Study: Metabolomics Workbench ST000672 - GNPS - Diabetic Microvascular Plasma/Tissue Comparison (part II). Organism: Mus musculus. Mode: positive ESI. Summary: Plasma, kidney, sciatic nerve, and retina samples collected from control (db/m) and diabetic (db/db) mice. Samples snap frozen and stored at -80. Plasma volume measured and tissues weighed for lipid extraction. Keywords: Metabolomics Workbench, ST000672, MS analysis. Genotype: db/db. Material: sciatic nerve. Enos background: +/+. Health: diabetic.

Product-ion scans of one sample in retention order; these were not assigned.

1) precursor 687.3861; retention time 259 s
[104.1051:3]|[350.3552:1]|[522.2863:1]|[543.3414:31]|[602.4167:100]|[626.2549:1]|[626.2928:4]|[627.3043:1]|[629.4421:3]|[687.3926:83]

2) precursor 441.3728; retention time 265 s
[88.1109:57]|[100.1084:14]|[102.1291:37]|[104.0749:10]|[172.9401:36]|[318.9968:100]|[354.1995:24]|[381.1342:9]|[382.1903:9]|[383.2921:9]|[383.3169:28]|[424.4077:20]

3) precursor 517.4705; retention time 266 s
[123.1195:2]|[180.0628:1]|[249.2527:1]|[378.3379:2]|[417.2581:12]|[419.2581:2]|[419.2798:1]|[429.3563:1]|[432.2733:6]|[434.2557:1]|[444.3788:9]|[517.4720:100]

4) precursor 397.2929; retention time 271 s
[59.0624:74]|[60.0665:17]|[60.0837:9]|[88.1138:5]|[155.0363:15]|[173.0438:28]|[285.1652:30]|[296.1889:2]|[303.2906:3]|[321.2946:3]|[321.3161:4]|[337.0316:5]|[338.3219:4]|[338.3459:48]|[338.9596:5]|[339.3235:7]|[339.3400:16]|[352.3549:3]|[397.2923:100]

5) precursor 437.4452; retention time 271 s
[55.0559:3]|[71.0843:2]|[83.0884:8]|[88.1138:10]|[100.1127:100]|[114.1421:2]|[149.0234:12]|[150.0294:4]|[167.0385:3]|[256.9701:2]|[280.1579:1]|[338.3362:2]|[339.2792:2]|[350.3370:5]|[373.2604:2]|[376.2816:3]|[377.2119:2]|[377.2894:21]|[392.2892:22]|[437.4473:71]

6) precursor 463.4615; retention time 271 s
[58.0724:1]|[88.1129:2]|[123.1142:2]|[178.9974:1]|[248.0563:1]|[307.3086:1]|[324.3168:1]|[324.3318:1]|[342.0132:1]|[390.3735:10]|[403.2946:5]|[422.3039:2]|[428.2502:13]|[428.3102:2]|[445.3803:1]|[446.3093:1]|[446.4323:2]|[463.4604:100]

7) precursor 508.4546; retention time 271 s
[88.1137:25]|[102.1242:16]|[118.1228:47]|[126.0225:8]|[133.0795:15]|[239.1481:3]|[367.2868:22]|[377.3015:17]|[435.2273:13]|[448.1046:18]|[491.3018:14]|[491.4258:100]

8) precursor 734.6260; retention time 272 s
[155.0294:3]|[173.0442:6]|[184.0731:17]|[285.1695:11]|[396.2813:2]|[397.2928:100]|[397.3281:4]|[415.3110:3]|[593.5032:1]|[732.2064:4]|[734.6218:56]

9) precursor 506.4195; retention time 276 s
[88.0767:1]|[88.1135:76]|[102.1286:1]|[115.0884:1]|[116.1080:2]|[116.1436:5]|[123.1179:2]|[171.1360:2]|[367.3387:3]|[387.3848:1]|[432.3762:1]|[433.3856:13]|[433.4158:2]|[471.2251:1]|[489.4572:3]|[506.4204:100]

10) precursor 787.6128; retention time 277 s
[155.0224:2]|[184.0717:37]|[264.2688:2]|[285.1621:9]|[397.2549:3]|[397.2920:100]|[413.2661:5]|[450.3716:3]|[589.5423:5]|[597.4736:2]|[598.4891:3]|[602.5145:7]|[602.5419:5]|[607.5441:7]|[727.4872:3]|[769.5363:3]|[769.5656:3]|[769.6053:21]

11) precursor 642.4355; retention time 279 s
[83.0850:3]|[95.0898:1]|[105.0691:8]|[129.0545:9]|[239.2346:27]|[251.1952:2]|[252.1085:13]|[252.2246:4]|[267.1199:1]|[367.3072:2]|[385.2747:6]|[385.2930:28]|[385.3122:17]|[487.3403:19]|[487.3583:11]|[487.3788:1]|[505.3564:100]|[564.4043:4]|[582.2527:6]|[601.3790:2]|[601.4385:8]|[625.4106:51]|[625.4485:7]|[625.4990:10]|[642.4435:34]

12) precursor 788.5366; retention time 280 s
[184.0737:45]|[285.1648:2]|[313.2328:5]|[335.2544:9]|[337.2739:68]|[339.2906:9]|[397.2931:5]|[398.2950:3]|[599.5087:4]|[603.5372:94]|[608.5645:6]|[645.4995:2]|[647.4911:2]|[735.5058:5]|[753.5096:8]|[753.5782:2]|[770.5258:3]|[770.5653:4]|[770.6218:2]|[771.5259:28]|[786.0177:2]|[788.5433:100]

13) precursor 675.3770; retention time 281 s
[184.0740:2]|[185.0742:1]|[219.0207:1]|[224.0256:1]|[285.0805:1]|[338.3431:2]|[577.5514:2]|[657.1512:1]|[675.3827:100]

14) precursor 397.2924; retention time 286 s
[59.0643:4]|[155.0279:12]|[173.0417:9]|[256.9704:14]|[276.9422:11]|[285.1655:53]|[310.2497:12]|[397.2925:100]

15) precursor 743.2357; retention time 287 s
[59.0622:11]|[59.0698:2]|[352.3552:3]|[505.4620:2]|[628.5289:8]|[628.5631:7]|[725.5364:7]|[725.5718:13]|[725.5886:15]|[726.5335:11]|[743.2374:100]

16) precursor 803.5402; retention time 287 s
[184.0750:1]|[301.1454:4]|[413.2640:100]|[716.4390:1]|[723.5621:15]

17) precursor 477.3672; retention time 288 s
[59.0633:44]|[394.2210:9]|[436.3838:1]|[436.4015:6]|[477.3696:100]

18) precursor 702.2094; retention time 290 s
[155.0120:8]|[184.0750:19]|[185.0785:4]|[207.0351:7]|[223.0638:15]|[264.2673:9]|[265.2688:7]|[266.9941:7]|[267.0042:7]|[281.0495:8]|[297.0807:11]|[339.2847:6]|[341.0247:39]|[355.0732:35]|[355.0986:5]|[371.0993:35]|[419.2591:21]|[429.0860:33]|[429.1243:5]|[445.1210:28]|[503.4536:16]|[515.4700:7]|[521.5120:9]|[522.4923:17]|[617.4323:18]|[667.1706:14]|[684.5671:18]|[702.2153:100]

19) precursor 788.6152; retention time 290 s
[184.0742:12]|[313.2389:1]|[337.2765:1]|[398.2974:1]|[513.3337:1]|[599.4877:1]|[599.5020:1]|[601.4968:1]|[603.5348:26]|[608.5687:7]|[626.5746:8]|[645.4922:4]|[708.5611:2]|[770.5317:1]|[770.6100:1]|[771.4704:1]|[771.5035:1]|[771.5272:1]|[771.5604:1]|[786.1147:1]|[788.6146:100]

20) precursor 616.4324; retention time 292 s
[104.1088:3]|[146.9849:1]|[411.3836:2]|[503.4667:2]|[557.3218:1]|[557.3554:28]|[557.3943:1]|[599.3173:1]|[614.4526:1]|[616.4309:100]

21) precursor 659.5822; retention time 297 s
[88.1178:1]|[102.1287:7]|[269.1375:3]|[471.4010:2]|[560.4513:3]|[599.3749:1]|[659.5826:100]

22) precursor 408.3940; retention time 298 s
[57.0738:2]|[71.0875:2]|[113.1338:2]|[121.0294:2]|[149.0236:100]|[167.0344:14]|[261.1499:4]|[279.1598:9]|[334.3078:2]|[391.2845:56]|[391.3740:2]|[408.3953:25]

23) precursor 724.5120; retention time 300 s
[83.0870:2]|[88.1106:1]|[100.1138:2]|[184.0780:3]|[308.3016:1]|[313.2817:1]|[334.2371:1]|[335.2494:1]|[335.2713:1]|[339.2791:1]|[339.2919:3]|[385.2920:1]|[386.2498:3]|[386.2636:1]|[519.4279:1]|[541.4162:4]|[583.5062:1]|[598.4752:1]|[602.2544:2]|[604.3552:2]|[625.4193:1]|[665.4218:11]|[665.4905:2]|[665.5270:2]|[707.5143:1]|[724.5145:100]

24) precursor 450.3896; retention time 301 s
[59.0623:13]|[60.0651:2]|[60.0838:3]|[85.1019:2]|[149.0222:2]|[149.0369:1]|[350.3509:1]|[351.3449:3]|[391.2748:4]|[391.3615:10]|[409.3639:100]|[427.3720:9]|[433.3317:9]|[433.3593:1]|[433.4123:4]

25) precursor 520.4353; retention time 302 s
[84.0789:3]|[88.0745:6]|[88.1131:80]|[102.1295:12]|[129.0995:2]|[141.1414:3]|[171.1344:2]|[371.0889:4]|[371.1030:9]|[381.3273:4]|[414.2490:3]|[414.2737:5]|[447.3939:5]|[503.2857:6]|[503.3127:1]|[520.4363:100]

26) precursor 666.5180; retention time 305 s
[184.0730:21]|[517.4755:1]|[590.4564:4]|[608.4617:100]|[608.5711:1]|[666.5103:27]

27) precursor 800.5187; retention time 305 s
[149.0236:7]|[150.0251:3]|[167.0379:2]|[184.0726:4]|[285.2432:38]|[313.2737:42]|[391.2809:12]|[392.2887:20]|[393.2925:10]|[410.4022:2]|[458.1984:2]|[523.4709:100]|[541.4826:26]|[541.5385:5]|[602.5901:2]|[620.6006:2]|[630.4554:2]|[685.6259:2]|[697.5070:3]|[703.5332:5]|[713.4183:5]|[713.4468:3]|[720.5623:70]|[740.4572:3]|[741.4456:6]|[782.6257:5]|[782.6462:4]|[783.5554:2]

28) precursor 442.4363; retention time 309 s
[59.0635:57]|[88.1079:2]|[88.1170:5]|[100.1119:2]|[102.1320:5]|[123.1137:1]|[165.0968:9]|[424.3770:7]|[425.3217:7]|[425.3618:17]|[442.4355:100]

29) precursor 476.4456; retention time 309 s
[79.0555:1]|[86.1042:13]|[201.1122:4]|[265.1545:5]|[393.2268:13]|[441.4011:22]|[458.3942:3]|[459.4245:31]|[476.4476:100]

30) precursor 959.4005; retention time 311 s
[59.0692:13]|[517.4719:39]|[627.1669:76]|[680.5322:68]|[899.5062:100]|[901.3712:65]|[901.4028:39]

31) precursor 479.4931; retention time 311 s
[84.0843:1]|[88.0797:2]|[88.1135:100]|[89.1169:25]|[123.1173:1]|[149.0246:1]|[340.3561:2]|[406.4056:4]|[462.4657:4]|[477.8763:2]|[479.4940:53]

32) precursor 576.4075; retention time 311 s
[88.1103:1]|[102.1263:1]|[277.2130:7]|[559.3669:34]|[576.4078:100]

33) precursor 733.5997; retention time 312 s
[184.0735:56]|[185.0807:6]|[517.4750:2]|[592.4959:7]|[675.5453:100]|[733.6012:27]

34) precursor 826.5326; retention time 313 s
[149.0290:4]|[184.0736:20]|[285.2399:6]|[311.2577:42]|[313.2738:44]|[339.2904:10]|[391.2856:11]|[419.3088:3]|[436.3470:13]|[517.4644:3]|[549.4845:85]|[549.5089:16]|[566.5613:4]|[567.4979:31]|[567.5215:12]|[567.5542:6]|[584.5300:6]|[584.5629:6]|[643.4565:5]|[685.5191:8]|[729.5422:17]|[729.5928:13]|[729.6185:2]|[739.4628:3]|[746.5760:100]|[808.5758:19]|[808.6049:9]|[826.5300:61]

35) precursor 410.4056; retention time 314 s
[59.0635:4]|[62.0617:3]|[71.0902:1]|[72.0807:1]|[81.0772:1]|[113.1343:1]|[132.1417:1]|[149.0228:13]|[150.0263:12]|[151.0297:7]|[167.0356:4]|[169.0404:2]|[262.1558:2]|[262.9890:2]|[336.3460:2]|[352.1834:1]|[358.9406:1]|[392.3843:3]|[393.2916:20]|[393.3275:1]|[393.3812:6]|[410.4021:100]

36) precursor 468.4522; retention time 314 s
[59.0610:5]|[71.0860:1]|[88.1185:11]|[89.0621:8]|[133.0845:24]|[151.0924:2]|[177.1139:29]|[283.1775:100]|[381.2219:3]|[451.2628:9]|[451.3600:55]|[451.4188:25]|[468.4574:38]

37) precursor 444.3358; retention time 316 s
[57.0733:3]|[59.0603:4]|[84.0790:3]|[88.1129:5]|[100.1142:8]|[102.1270:2]|[121.0634:6]|[121.0784:6]|[133.0898:3]|[139.1136:1]|[165.0919:5]|[185.1164:14]|[233.1918:1]|[277.2130:15]|[314.1655:7]|[315.1784:41]|[315.2486:3]|[315.2636:3]|[361.2188:3]|[403.2921:10]|[427.1945:3]|[427.2748:5]|[427.3043:86]|[427.3795:53]|[444.3339:100]

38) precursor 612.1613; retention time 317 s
[104.1057:4]|[184.0704:6]|[186.0765:3]|[187.0804:2]|[190.9972:2]|[207.0314:15]|[223.0648:23]|[225.0335:2]|[248.9939:4]|[266.9963:15]|[280.1582:1]|[281.0501:100]|[297.0832:54]|[299.0616:9]|[355.0700:95]|[371.0969:4]|[373.0757:9]|[373.1005:2]|[400.9812:6]|[457.0155:6]|[487.0448:1]|[505.0858:2]|[593.4747:2]|[594.4343:2]|[594.4620:6]|[595.1412:35]|[610.2106:1]|[612.1668:81]

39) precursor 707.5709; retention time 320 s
[184.0728:6]|[185.0747:1]|[186.0796:1]|[413.2683:1]|[494.4878:3]|[500.4878:2]|[510.4905:2]|[518.4840:1]|[518.5043:1]|[524.5031:14]|[524.5440:1]|[544.3204:1]|[591.3953:1]|[608.4770:2]|[647.4082:2]|[647.4355:1]|[648.4936:23]|[707.5636:100]

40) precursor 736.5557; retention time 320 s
[184.0736:19]|[311.2582:1]|[595.4728:11]|[678.5062:100]

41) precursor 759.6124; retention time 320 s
[184.0736:27]|[701.5568:100]

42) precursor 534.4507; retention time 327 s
[88.0714:1]|[88.1136:87]|[102.0940:1]|[123.1184:1]|[143.1150:4]|[143.1575:2]|[144.1175:1]|[171.1382:1]|[199.1753:3]|[227.1238:2]|[251.0506:2]|[369.0034:2]|[395.3712:1]|[397.0388:3]|[397.0548:9]|[411.0975:3]|[439.1298:8]|[461.4198:9]|[461.4474:1]|[474.2662:6]|[475.3173:1]|[517.3280:5]|[517.3592:2]|[534.4584:100]

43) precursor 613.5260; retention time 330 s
[132.1392:1]|[223.0905:1]|[307.3012:2]|[327.2758:2]|[327.2921:2]|[483.4056:1]|[488.0569:2]|[519.4885:11]|[596.1304:1]|[596.1477:1]|[613.5325:100]

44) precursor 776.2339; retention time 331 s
[184.0725:20]|[207.0307:2]|[221.0897:3]|[223.0625:8]|[266.9990:10]|[281.0507:17]|[297.0797:6]|[297.1001:2]|[341.0206:25]|[355.0673:52]|[371.1004:43]|[415.0265:7]|[429.0902:32]|[445.1206:21]|[503.1084:17]|[503.1314:2]|[519.1216:4]|[519.1457:4]|[571.4689:8]|[589.5157:14]|[590.5211:16]|[591.5232:55]|[593.4442:9]|[593.4644:8]|[661.6143:3]|[717.4620:9]|[741.1993:27]|[776.2377:100]

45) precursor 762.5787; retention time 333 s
[184.0733:17]|[335.2591:3]|[337.2749:3]|[576.5176:1]|[577.5176:37]|[621.4875:100]|[704.5208:71]

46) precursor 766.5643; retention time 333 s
[183.0409:1]|[184.0728:2]|[313.2744:3]|[367.2668:1]|[421.2725:2]|[577.5215:6]|[623.5039:100]|[625.5098:1]|[749.5085:13]

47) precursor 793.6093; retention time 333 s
[184.0731:27]|[185.0777:7]|[337.2838:5]|[338.2770:7]|[339.2938:18]|[340.2859:6]|[341.3148:4]|[385.2700:6]|[386.2789:11]|[517.4737:5]|[586.5151:4]|[602.5373:5]|[608.5675:16]|[614.4807:6]|[649.5151:5]|[650.5186:100]|[652.4595:6]|[705.5345:19]|[706.5032:9]|[706.5315:15]|[735.5526:12]|[735.5880:25]|[775.5496:8]|[776.4893:3]|[776.5241:8]|[776.5557:14]|[776.5848:6]|[793.6129:62]

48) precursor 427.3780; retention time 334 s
[71.0936:7]|[88.1170:1]|[100.1162:5]|[115.0806:4]|[121.0982:4]|[121.1071:1]|[139.1092:2]|[139.1160:11]|[185.1179:100]|[185.1445:5]|[203.1308:6]|[280.1668:7]|[297.2509:6]|[315.2580:14]|[323.0249:4]|[344.1975:8]|[409.3898:7]|[427.3744:79]

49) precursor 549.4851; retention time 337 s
[59.0698:1]|[71.0886:1]|[169.0852:1]|[204.9819:2]|[313.2372:1]|[317.1126:7]|[377.1362:1]|[489.2427:15]|[489.2863:4]|[514.4059:1]|[532.4023:3]|[532.4316:1]|[549.4885:100]

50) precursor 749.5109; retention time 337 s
[171.1212:3]|[184.0735:37]|[286.2377:3]|[293.2271:17]|[311.2295:5]|[313.2599:14]|[313.2744:30]|[314.2758:22]|[339.2868:6]|[342.3015:3]|[367.2736:6]|[385.2715:8]|[388.2568:5]|[421.2686:5]|[551.5103:20]|[552.5091:46]|[552.5320:3]|[563.5104:4]|[564.5054:17]|[564.5300:11]|[566.4804:15]|[570.5083:16]|[577.5143:100]|[577.5507:3]|[608.5208:4]|[623.4981:87]|[623.5219:40]|[690.4890:8]

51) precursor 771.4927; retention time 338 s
[155.0101:5]|[184.0701:13]|[195.0036:5]|[266.2611:4]|[334.2686:8]|[335.2785:7]|[337.2905:5]|[339.2865:100]|[340.2936:65]|[385.2715:8]|[386.2865:13]|[432.2470:5]|[433.2569:14]|[483.3623:3]|[507.3033:3]|[519.4912:6]|[520.4932:5]|[574.5637:5]|[577.5049:13]|[586.5313:4]|[599.4830:4]|[600.5092:5]|[630.4831:6]|[645.4844:39]|[736.5942:4]|[753.5377:4]|[754.5280:5]
